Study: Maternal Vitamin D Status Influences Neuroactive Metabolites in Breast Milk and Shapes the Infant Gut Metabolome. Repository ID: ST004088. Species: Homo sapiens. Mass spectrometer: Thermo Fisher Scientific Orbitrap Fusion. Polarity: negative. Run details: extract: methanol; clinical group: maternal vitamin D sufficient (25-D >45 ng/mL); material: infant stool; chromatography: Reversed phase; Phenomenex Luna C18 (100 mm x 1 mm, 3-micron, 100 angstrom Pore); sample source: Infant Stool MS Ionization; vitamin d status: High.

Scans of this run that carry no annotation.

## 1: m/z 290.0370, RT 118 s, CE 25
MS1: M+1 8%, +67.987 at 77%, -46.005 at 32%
  88.988/20
  154.062/373
  176.044/52
  202.050/27
  202.079/1000
  202.101/111
  202.107/64
  202.114/21
  202.888/23
  222.049/61

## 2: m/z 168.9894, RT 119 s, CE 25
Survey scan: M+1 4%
  51.621/49
  53.785/35
  54.920/41
  62.762/43
  63.803/37
  65.881/46
  70.322/45
  105.010/45
  163.335/44
  168.989/1000

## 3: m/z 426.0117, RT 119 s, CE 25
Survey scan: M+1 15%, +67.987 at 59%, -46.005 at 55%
  110.970/31
  154.062/26
  200.966/18
  202.032/26
  202.050/71
  202.079/1000
  202.101/107
  202.107/41
  244.032/33
  312.019/22

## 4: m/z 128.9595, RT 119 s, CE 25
  51.572/761
  61.235/793
  64.586/853
  66.393/897
  73.765/1000

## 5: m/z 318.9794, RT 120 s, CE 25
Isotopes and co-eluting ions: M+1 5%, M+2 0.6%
  118.992/159
  168.028/22
  168.989/379
  202.044/70
  202.079/1000
  202.101/98
  202.108/57
  202.120/26
  202.887/24
  318.980/293

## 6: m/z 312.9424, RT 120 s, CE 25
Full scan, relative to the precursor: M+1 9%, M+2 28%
  88.988/31
  110.970/127
  200.966/42
  202.045/40
  202.050/89
  202.079/1000
  202.101/103
  202.114/18
  202.119/17
  202.889/30

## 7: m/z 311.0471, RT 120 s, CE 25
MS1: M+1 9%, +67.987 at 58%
  145.062/31
  150.937/22
  159.077/48
  175.072/134
  176.044/17
  202.079/1000
  202.101/100
  202.108/46
  242.152/12
  243.060/36

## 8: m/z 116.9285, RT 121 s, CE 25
  71.050/14
  71.912/10
  73.029/165
  76.890/10
  99.008/12
  99.925/481
  116.928/1000

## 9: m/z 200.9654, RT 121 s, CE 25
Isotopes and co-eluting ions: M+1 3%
  88.988/513
  110.970/1000
  139.112/102
  150.937/111

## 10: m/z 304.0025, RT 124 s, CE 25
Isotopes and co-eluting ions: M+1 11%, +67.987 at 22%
  146.046/18
  168.028/86
  202.044/43
  202.050/61
  202.079/1000
  202.101/104
  202.107/42
  202.114/19
  202.119/18
  236.015/60

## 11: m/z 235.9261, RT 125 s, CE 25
  100.040/44
  101.941/83
  102.949/16
  107.069/15
  124.007/17
  145.931/54
  168.028/620
  202.045/42
  202.079/1000
  202.107/38

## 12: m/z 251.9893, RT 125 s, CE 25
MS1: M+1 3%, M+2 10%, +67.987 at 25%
  100.040/15
  150.937/30
  150.954/12
  168.028/145
  201.070/20
  202.044/69
  202.079/1000
  202.101/87
  202.108/50
  202.120/27

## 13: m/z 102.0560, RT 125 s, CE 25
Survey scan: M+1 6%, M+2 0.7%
  53.088/36
  53.141/38
  59.013/118
  61.720/37
  63.842/38
  73.318/38
  74.024/1000
  80.668/31
  92.558/36
  96.636/35

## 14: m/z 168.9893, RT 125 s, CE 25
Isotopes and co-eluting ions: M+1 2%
  100.040/307
  102.026/42
  121.927/40
  140.033/72
  168.989/1000

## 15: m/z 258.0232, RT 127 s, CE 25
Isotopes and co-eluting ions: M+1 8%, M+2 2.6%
  88.988/47
  102.056/18
  128.035/17
  146.046/91
  168.028/217
  185.010/13
  198.993/22
  202.079/1000
  202.101/94
  202.108/50

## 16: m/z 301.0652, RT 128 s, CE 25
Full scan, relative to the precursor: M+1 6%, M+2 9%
  88.040/23
  132.030/318
  146.046/80
  202.038/36
  202.043/24
  202.079/1000
  202.101/104
  202.107/41
  202.113/31
  301.066/40

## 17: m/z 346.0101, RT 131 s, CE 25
  172.978/42
  202.079/1000
  202.101/96
  202.108/43
  214.989/101
  216.968/58
  258.979/56
  284.010/64
  310.997/39
  328.000/47

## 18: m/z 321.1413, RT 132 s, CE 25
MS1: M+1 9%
  124.007/15
  128.035/31
  146.046/161
  150.939/21
  171.947/13
  201.969/13
  202.079/1000
  202.101/89
  202.107/48
  202.114/18

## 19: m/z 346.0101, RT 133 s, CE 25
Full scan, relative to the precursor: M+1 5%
  172.978/33
  202.079/1000
  202.101/106
  202.114/34
  214.989/84
  216.968/46
  258.979/52
  310.997/73
  328.000/33
  346.011/36

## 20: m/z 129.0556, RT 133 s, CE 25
  85.029/291
  118.927/255
  129.055/1000

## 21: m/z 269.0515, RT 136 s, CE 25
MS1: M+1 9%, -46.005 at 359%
  60.993/19
  88.988/145
  150.935/18
  150.942/16
  201.071/15
  202.050/91
  202.079/1000
  202.101/104
  202.114/30
  202.887/35

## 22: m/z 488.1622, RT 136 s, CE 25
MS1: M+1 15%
  87.869/10
  102.056/12
  128.035/30
  146.046/382
  147.049/18
  178.792/10
  202.079/1000
  202.101/104
  202.114/28
  202.888/15

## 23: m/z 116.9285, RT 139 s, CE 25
  59.014/11
  60.897/7
  71.050/12
  73.029/105
  97.999/7
  99.008/7
  99.925/505
  104.073/9
  111.961/7
  116.928/1000

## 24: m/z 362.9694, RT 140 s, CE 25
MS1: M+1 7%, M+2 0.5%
  118.992/37
  168.989/135
  201.071/14
  202.031/36
  202.044/37
  202.079/1000
  202.101/107
  202.114/22
  202.888/21
  318.980/113

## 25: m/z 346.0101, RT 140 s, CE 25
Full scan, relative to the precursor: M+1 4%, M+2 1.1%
  124.007/128
  202.043/56
  202.079/1000
  202.101/90
  202.108/59
  214.989/91
  258.979/75
  284.010/48
  328.000/54
  346.011/46

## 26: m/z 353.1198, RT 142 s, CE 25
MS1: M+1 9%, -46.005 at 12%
  131.082/14
  132.030/195
  173.093/22
  201.071/13
  202.038/29
  202.079/1000
  202.101/82
  202.108/44
  202.113/33
  202.887/35

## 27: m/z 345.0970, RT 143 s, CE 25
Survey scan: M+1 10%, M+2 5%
  124.007/181
  202.050/84
  202.079/1000
  202.101/93
  202.114/30
  214.989/61
  216.968/23
  256.015/24
  258.979/39
  284.010/30

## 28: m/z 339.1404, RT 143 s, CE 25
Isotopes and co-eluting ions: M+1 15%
  74.024/28
  116.928/32
  118.051/263
  159.077/31
  201.071/19
  202.045/55
  202.050/77
  202.079/1000
  202.101/94
  202.107/44

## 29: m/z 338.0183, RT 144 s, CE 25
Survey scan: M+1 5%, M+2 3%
  116.928/110
  137.953/13
  150.935/19
  150.942/17
  201.070/17
  202.043/55
  202.079/1000
  202.101/95
  202.107/52
  202.889/20

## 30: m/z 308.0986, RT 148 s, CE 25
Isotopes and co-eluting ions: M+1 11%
  88.988/145
  202.038/26
  202.043/34
  202.050/64
  202.079/1000
  202.101/104
  202.108/43
  202.887/29
  232.083/102
  292.105/30

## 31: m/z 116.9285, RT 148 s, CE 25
  59.013/10
  71.050/18
  73.029/111
  96.057/8
  99.008/9
  99.925/461
  116.928/1000

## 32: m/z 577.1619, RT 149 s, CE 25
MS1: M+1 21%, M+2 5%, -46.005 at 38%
  88.004/12
  88.988/289
  202.050/102
  202.079/1000
  202.101/102
  202.114/48
  202.887/30

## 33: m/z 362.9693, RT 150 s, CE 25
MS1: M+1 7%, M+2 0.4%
  118.992/47
  168.989/114
  201.071/23
  202.050/91
  202.079/1000
  202.101/97
  202.107/29
  202.114/30
  202.887/28
  318.980/114

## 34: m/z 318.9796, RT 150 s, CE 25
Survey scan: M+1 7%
  96.969/14
  118.992/150
  168.989/346
  201.070/16
  201.975/16
  202.079/1000
  202.101/135
  202.114/47
  202.189/14
  318.980/286

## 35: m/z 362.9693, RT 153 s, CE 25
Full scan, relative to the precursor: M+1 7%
  118.992/30
  150.935/18
  168.989/108
  202.044/59
  202.079/1000
  202.101/98
  202.108/52
  202.120/19
  202.886/27
  318.980/65

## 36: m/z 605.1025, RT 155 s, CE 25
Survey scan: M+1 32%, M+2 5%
  101.024/20
  116.928/1000
  117.928/61
  161.046/16
  163.061/27
  202.050/53
  202.079/829
  202.101/71
  202.107/36
  202.114/25

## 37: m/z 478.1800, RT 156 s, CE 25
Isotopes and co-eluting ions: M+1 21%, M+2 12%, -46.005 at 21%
  116.017/134
  202.050/104
  202.079/1000
  202.101/103
  202.114/33
  315.150/43
  366.214/39
  398.188/48
  432.175/188
  433.178/28

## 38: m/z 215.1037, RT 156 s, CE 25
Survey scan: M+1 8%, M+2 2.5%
  114.056/51
  146.046/23
  171.078/45
  202.043/31
  202.050/70
  202.079/1000
  202.101/106
  202.107/43
  202.888/42
  215.104/53

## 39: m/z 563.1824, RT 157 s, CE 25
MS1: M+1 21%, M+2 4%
  75.008/38
  101.024/22
  202.038/23
  202.043/30
  202.079/1000
  202.101/106
  202.108/40
  202.113/25
  202.886/36
  325.114/37

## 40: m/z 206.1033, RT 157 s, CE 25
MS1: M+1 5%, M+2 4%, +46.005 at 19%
  59.013/31
  100.049/15
  103.863/15
  142.058/14
  202.044/25
  202.079/1000
  202.101/93
  202.107/44
  202.889/20
  206.103/18

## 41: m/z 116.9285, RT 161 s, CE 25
  71.050/6
  73.029/43
  99.008/5
  99.925/485
  116.928/1000

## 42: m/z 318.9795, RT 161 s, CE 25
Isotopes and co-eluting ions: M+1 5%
  96.919/11
  118.992/110
  168.989/331
  201.071/14
  202.044/44
  202.079/1000
  202.101/93
  202.107/45
  272.959/11
  318.980/254

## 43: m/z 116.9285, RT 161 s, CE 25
  73.029/54
  74.024/16
  99.925/478
  100.926/85
  116.928/1000

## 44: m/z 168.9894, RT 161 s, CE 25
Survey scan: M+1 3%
  52.987/42
  91.898/44
  102.081/42
  168.989/1000

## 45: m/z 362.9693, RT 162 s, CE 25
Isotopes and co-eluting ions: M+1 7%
  98.996/11
  118.992/47
  168.989/109
  193.036/14
  201.957/10
  202.079/1000
  202.101/105
  202.114/33
  202.887/26
  318.980/122

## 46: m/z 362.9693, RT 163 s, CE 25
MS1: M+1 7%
  118.992/29
  150.939/17
  168.989/85
  202.050/74
  202.079/1000
  202.101/103
  202.107/38
  202.115/22
  202.887/48
  318.980/71

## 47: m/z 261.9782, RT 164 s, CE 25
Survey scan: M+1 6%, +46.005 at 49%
  143.951/18
  171.946/44
  172.007/51
  187.941/32
  201.071/18
  202.079/1000
  202.101/89
  202.108/40
  202.120/22
  202.889/31

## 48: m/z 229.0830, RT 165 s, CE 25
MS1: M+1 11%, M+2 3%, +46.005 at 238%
  114.056/176
  201.007/14
  201.071/28
  202.050/76
  202.079/1000
  202.101/97
  202.107/45
  202.114/22

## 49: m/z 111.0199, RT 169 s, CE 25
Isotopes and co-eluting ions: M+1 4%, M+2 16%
  62.064/21
  72.112/25
  90.902/24
  111.020/1000

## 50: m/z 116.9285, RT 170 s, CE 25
  73.029/50
  99.925/496
  116.928/1000

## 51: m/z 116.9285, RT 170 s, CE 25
  73.029/64
  74.024/14
  99.009/7
  99.925/518
  100.926/96
  116.928/1000

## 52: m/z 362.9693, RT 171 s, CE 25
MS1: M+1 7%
  118.992/37
  168.989/114
  201.070/15
  202.079/1000
  202.101/98
  202.107/46
  231.992/13
  290.188/11
  318.980/104

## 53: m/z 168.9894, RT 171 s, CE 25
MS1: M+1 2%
  52.861/47
  57.562/55
  73.529/53
  97.428/59
  168.989/1000

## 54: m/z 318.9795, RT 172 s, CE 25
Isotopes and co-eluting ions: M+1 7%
  118.992/143
  140.914/12
  168.989/370
  201.071/16
  202.079/1000
  202.101/109
  202.108/52
  202.885/18
  313.361/12
  318.980/217

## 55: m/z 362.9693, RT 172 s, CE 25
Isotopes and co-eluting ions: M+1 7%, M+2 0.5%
  84.998/11
  118.992/16
  168.989/81
  201.071/22
  202.079/1000
  202.101/98
  202.107/48
  290.793/11
  318.980/40
  348.162/11

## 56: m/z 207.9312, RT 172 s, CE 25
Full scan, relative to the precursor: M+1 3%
  87.008/16
  101.941/56
  117.936/17
  145.931/38
  150.934/21
  150.940/20
  202.043/49
  202.079/1000
  202.101/89
  202.108/53

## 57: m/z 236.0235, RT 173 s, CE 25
  71.013/29
  101.941/274
  102.949/87
  115.003/107
  120.012/29
  145.931/254
  146.939/57
  202.079/1000
  202.101/87
  202.887/29

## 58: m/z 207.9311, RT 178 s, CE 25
  56.038/13
  83.113/14
  87.008/20
  101.941/40
  145.931/33
  153.950/13
  181.850/14
  202.079/1000
  202.101/108

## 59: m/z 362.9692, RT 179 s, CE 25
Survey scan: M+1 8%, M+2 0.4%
  118.992/43
  168.989/156
  201.071/15
  201.959/13
  202.079/1000
  202.101/107
  202.107/39
  202.113/14
  202.886/22
  318.980/104

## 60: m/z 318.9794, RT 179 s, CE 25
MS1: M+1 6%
  96.988/11
  118.992/126
  168.989/312
  201.071/16
  202.079/1000
  202.101/103
  202.107/43
  202.120/18
  263.941/11
  318.980/260

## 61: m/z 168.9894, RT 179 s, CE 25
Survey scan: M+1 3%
  55.989/42
  71.013/45
  80.965/150
  84.927/41
  107.091/49
  131.940/45
  168.989/1000

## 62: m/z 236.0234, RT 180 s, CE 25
  71.013/39
  101.941/351
  102.948/57
  115.003/124
  120.012/35
  145.931/243
  146.939/43
  202.079/1000
  202.101/91
  202.107/50

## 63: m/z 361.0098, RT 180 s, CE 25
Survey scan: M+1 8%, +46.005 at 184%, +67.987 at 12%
  150.939/14
  199.942/88
  201.070/16
  202.050/73
  202.079/1000
  202.101/84
  202.114/29
  202.888/20
  240.968/14
  361.011/14

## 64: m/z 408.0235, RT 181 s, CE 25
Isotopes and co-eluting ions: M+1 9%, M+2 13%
  199.942/63
  202.050/84
  202.079/1000
  202.101/104
  202.114/37
  202.888/18
  240.967/24
  241.976/17
  328.013/29
  361.010/30

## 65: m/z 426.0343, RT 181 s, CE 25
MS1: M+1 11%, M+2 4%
  116.928/148
  150.936/16
  150.942/18
  202.032/26
  202.050/86
  202.079/1000
  202.101/97
  202.114/34
  202.890/25
  328.013/34

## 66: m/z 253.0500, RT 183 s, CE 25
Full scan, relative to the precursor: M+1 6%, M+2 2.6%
  124.007/162
  201.071/21
  202.044/65
  202.050/57
  202.079/1000
  202.101/103
  202.107/49
  202.888/25
  235.040/38
  253.050/62

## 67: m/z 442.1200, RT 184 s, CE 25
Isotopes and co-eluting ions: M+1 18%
  87.008/40
  133.014/59
  202.044/42
  202.050/63
  202.079/1000
  202.101/97
  202.107/47
  202.115/18
  202.886/23
  308.099/31

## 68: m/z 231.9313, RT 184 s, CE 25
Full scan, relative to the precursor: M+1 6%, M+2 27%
  67.046/15
  99.961/55
  143.951/34
  150.936/21
  202.044/58
  202.079/1000
  202.101/113
  202.107/42
  202.119/27
  202.889/36

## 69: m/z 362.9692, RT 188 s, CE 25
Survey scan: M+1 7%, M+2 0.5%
  81.957/11
  115.926/12
  118.992/40
  168.989/123
  201.071/16
  202.079/1000
  202.101/107
  202.114/36
  202.887/32
  318.980/111

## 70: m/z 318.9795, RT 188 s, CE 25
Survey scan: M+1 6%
  91.990/10
  118.992/142
  119.060/11
  168.989/318
  202.079/1000
  202.101/113
  202.107/59
  202.114/41
  202.888/43
  318.980/221

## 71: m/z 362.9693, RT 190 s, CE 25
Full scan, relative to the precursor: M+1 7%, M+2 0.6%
  118.992/27
  168.989/92
  202.038/34
  202.043/25
  202.079/1000
  202.101/87
  202.107/49
  202.113/26
  202.887/32
  318.980/72

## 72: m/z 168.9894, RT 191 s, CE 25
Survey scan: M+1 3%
  55.412/46
  62.180/50
  62.758/48
  65.144/43
  103.588/45
  109.729/43
  136.423/52
  152.548/45
  163.132/44
  168.989/1000

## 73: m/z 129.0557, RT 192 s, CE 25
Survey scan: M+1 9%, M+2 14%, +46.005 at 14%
  60.340/362
  60.531/384
  66.143/367
  86.775/363
  88.158/396
  97.001/434
  129.056/1000

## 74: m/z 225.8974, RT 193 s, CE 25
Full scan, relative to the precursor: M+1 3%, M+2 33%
  91.912/97
  122.894/19
  135.902/164
  136.910/19
  201.071/19
  202.050/96
  202.079/1000
  202.101/100
  202.108/35
  202.114/30

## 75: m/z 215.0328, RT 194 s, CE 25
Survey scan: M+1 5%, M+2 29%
  54.937/14
  125.873/195
  145.992/17
  202.039/31
  202.043/38
  202.079/1000
  202.101/83
  202.108/37
  202.113/36
  202.888/22

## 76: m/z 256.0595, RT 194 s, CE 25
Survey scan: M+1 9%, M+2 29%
  150.938/20
  164.082/13
  201.070/18
  202.079/1000
  202.101/104
  202.107/46
  202.113/20
  202.120/15
  202.888/38
  219.846/23

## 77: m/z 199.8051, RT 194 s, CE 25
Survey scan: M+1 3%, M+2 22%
  74.006/38
  76.942/33
  80.965/87
  125.873/47
  133.910/40
  162.839/1000
  163.840/40
  164.836/825
  199.805/769

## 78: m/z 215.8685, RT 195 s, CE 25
  125.873/190
  126.880/14
  150.933/14
  150.941/21
  201.071/19
  202.050/76
  202.079/1000
  202.101/109
  202.114/25
  202.888/37

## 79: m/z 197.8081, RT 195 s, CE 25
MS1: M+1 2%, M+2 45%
  60.995/12
  160.842/445
  161.843/21
  162.839/1000
  197.808/655

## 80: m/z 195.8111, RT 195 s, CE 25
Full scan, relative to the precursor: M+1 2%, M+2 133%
  61.089/17
  69.911/13
  78.959/16
  97.879/16
  158.847/20
  160.842/1000
  164.956/15
  171.097/17
  195.811/548

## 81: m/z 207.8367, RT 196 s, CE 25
  101.941/23
  125.873/125
  127.870/252
  162.839/56
  163.847/44
  202.050/88
  202.079/1000
  202.101/87
  202.114/27
  207.837/20

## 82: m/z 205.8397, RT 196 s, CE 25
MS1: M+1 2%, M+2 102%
  79.007/13
  88.102/13
  125.873/397
  160.842/79
  161.850/36
  202.038/47
  202.079/1000
  202.101/101
  202.114/34
  202.887/23

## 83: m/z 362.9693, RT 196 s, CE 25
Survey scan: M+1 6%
  118.992/42
  168.989/129
  201.071/18
  202.044/53
  202.050/76
  202.079/1000
  202.101/100
  202.107/39
  202.888/28
  318.980/140

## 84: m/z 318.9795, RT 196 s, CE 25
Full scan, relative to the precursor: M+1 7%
  118.992/145
  168.989/349
  202.019/26
  202.044/42
  202.050/66
  202.079/1000
  202.101/79
  202.107/38
  202.887/40
  318.980/257

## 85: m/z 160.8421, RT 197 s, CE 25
  51.753/189
  66.488/169
  87.399/148
  107.252/151
  160.842/1000

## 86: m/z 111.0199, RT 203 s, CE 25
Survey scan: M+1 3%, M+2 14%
  52.884/54
  53.299/54
  55.452/60
  71.619/79
  78.959/140
  88.161/63
  88.893/61
  111.020/1000

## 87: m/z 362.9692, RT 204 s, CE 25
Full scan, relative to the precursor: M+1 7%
  118.992/38
  122.978/11
  168.989/130
  202.079/1000
  202.101/96
  202.107/51
  202.888/18
  207.199/14
  222.959/11
  318.980/109

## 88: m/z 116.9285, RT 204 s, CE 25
  71.050/6
  73.029/74
  74.025/7
  99.008/11
  99.925/460
  116.928/1000

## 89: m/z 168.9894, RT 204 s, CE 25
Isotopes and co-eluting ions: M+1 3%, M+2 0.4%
  57.935/52
  70.050/40
  75.095/47
  133.049/54
  168.989/1000

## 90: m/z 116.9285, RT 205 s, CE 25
  71.050/14
  73.029/96
  74.024/11
  75.055/9
  99.925/538
  100.926/94
  104.954/10
  116.928/1000

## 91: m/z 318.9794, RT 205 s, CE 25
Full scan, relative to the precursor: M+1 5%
  64.932/11
  118.992/182
  167.905/16
  168.989/427
  202.079/1000
  202.101/115
  202.107/51
  202.113/38
  251.036/12
  318.980/293

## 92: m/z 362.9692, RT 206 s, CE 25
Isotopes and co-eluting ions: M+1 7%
  118.992/33
  150.935/17
  168.989/82
  202.050/86
  202.079/1000
  202.101/94
  202.107/33
  202.114/33
  202.889/36
  318.980/68

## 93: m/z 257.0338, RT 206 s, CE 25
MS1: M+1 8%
  80.965/33
  201.071/17
  202.039/38
  202.042/22
  202.079/1000
  202.101/101
  202.107/43
  202.113/37
  202.888/23
  257.034/62

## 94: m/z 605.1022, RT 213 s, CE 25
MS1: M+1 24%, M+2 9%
  116.928/614
  117.019/24
  117.928/30
  201.962/12
  202.079/1000
  202.101/105
  202.107/46
  202.888/34

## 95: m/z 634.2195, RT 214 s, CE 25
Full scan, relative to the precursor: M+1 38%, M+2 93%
  102.056/24
  128.035/31
  146.046/383
  147.049/12
  202.043/60
  202.079/1000
  202.101/105
  202.108/54
  202.888/47
  351.129/17

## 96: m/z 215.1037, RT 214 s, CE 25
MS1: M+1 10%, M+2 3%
  114.056/49
  150.933/13
  150.942/20
  150.949/12
  171.077/26
  202.079/1000
  202.101/104
  202.107/41
  202.888/58
  215.104/46

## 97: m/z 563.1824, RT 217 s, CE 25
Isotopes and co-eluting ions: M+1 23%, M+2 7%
  75.008/22
  161.046/20
  202.026/20
  202.044/52
  202.050/65
  202.079/1000
  202.101/81
  202.108/42
  202.887/18
  325.115/23

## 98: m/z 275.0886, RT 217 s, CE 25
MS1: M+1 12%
  72.993/70
  85.029/17
  113.024/20
  128.035/18
  202.044/47
  202.079/1000
  202.101/106
  202.119/20
  216.051/42
  275.089/63

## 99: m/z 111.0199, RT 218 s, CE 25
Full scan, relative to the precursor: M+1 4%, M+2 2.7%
  61.017/15
  78.959/15
  111.020/1000

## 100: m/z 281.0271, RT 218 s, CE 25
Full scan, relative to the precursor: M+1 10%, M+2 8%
  74.007/53
  86.025/28
  120.012/29
  151.984/31
  162.023/89
  202.044/49
  202.050/68
  202.079/1000
  202.101/105
  202.107/50

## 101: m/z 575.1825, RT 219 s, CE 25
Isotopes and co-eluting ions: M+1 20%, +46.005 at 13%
  87.008/166
  88.988/30
  101.024/21
  161.045/36
  163.061/23
  202.050/73
  202.079/1000
  202.101/93
  202.107/40
  325.114/43

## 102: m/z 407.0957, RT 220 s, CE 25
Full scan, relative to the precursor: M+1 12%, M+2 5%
  152.996/12
  171.007/19
  191.022/10
  201.070/16
  202.079/1000
  202.101/92
  202.114/29
  202.888/32
  220.171/10
  407.096/62

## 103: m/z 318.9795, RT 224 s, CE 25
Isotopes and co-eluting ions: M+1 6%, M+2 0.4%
  118.992/139
  144.959/36
  156.184/11
  163.814/11
  168.989/365
  202.050/98
  202.079/1000
  202.101/106
  202.886/19
  318.980/310

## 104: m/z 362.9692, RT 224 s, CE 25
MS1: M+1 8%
  118.992/42
  168.989/123
  202.012/25
  202.044/35
  202.079/1000
  202.101/99
  202.107/45
  202.114/22
  202.889/25
  318.980/105

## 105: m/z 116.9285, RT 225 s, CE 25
  71.050/7
  73.029/71
  99.009/7
  99.925/529
  116.928/1000

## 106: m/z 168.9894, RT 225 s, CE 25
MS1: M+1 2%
  60.041/42
  146.123/44
  150.912/47
  150.920/45
  150.936/77
  150.944/59
  164.163/55
  168.989/1000

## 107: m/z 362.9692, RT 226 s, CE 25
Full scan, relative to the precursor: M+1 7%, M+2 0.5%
  118.992/29
  150.935/18
  168.989/99
  202.044/49
  202.079/1000
  202.101/96
  202.107/43
  202.119/23
  202.885/17
  318.980/81

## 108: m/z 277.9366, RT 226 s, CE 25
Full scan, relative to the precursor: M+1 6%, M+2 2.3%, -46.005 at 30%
  102.948/99
  115.956/49
  146.938/80
  187.941/33
  190.929/35
  202.044/58
  202.079/1000
  202.101/94
  202.107/54
  202.887/31

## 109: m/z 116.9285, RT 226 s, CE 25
  71.050/10
  73.029/79
  87.063/9
  99.008/11
  99.925/507
  100.926/90
  116.928/1000

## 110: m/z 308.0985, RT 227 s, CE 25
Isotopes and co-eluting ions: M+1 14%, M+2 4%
  64.930/11
  87.008/109
  98.061/13
  126.971/11
  156.894/11
  202.079/1000
  202.101/109
  202.107/45
  272.797/12

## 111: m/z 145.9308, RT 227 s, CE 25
  101.061/44
  102.056/1000
  128.035/506

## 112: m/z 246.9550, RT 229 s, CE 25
  100.933/23
  140.965/19
  202.039/40
  202.050/87
  202.079/1000
  202.101/108
  202.108/31
  202.114/43
  202.889/17
  211.010/16

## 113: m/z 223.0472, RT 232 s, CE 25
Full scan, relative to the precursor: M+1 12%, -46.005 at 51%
  87.009/22
  98.086/12
  201.071/17
  201.150/14
  202.079/1000
  202.101/88
  202.107/50
  202.120/22
  202.888/26

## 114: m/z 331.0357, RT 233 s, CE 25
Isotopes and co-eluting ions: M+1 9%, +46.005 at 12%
  83.876/11
  139.923/11
  202.050/90
  202.079/1000
  202.101/99
  202.114/36
  202.887/36
  243.020/16
  287.047/45
  303.086/11

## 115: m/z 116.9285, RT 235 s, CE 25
  73.029/76
  74.024/9
  99.925/490
  100.926/108
  116.928/1000

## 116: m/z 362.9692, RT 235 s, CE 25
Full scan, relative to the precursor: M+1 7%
  118.992/32
  168.989/94
  202.012/21
  202.044/39
  202.050/77
  202.079/1000
  202.101/84
  202.107/46
  202.118/24
  318.980/91

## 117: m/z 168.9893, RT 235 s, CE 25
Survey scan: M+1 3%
  133.860/37
  160.806/41
  160.874/43
  168.989/1000

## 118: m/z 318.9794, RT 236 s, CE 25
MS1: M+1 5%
  87.009/16
  118.992/159
  168.989/366
  201.071/17
  202.079/1000
  202.101/125
  202.107/51
  202.114/22
  202.120/20
  318.980/248
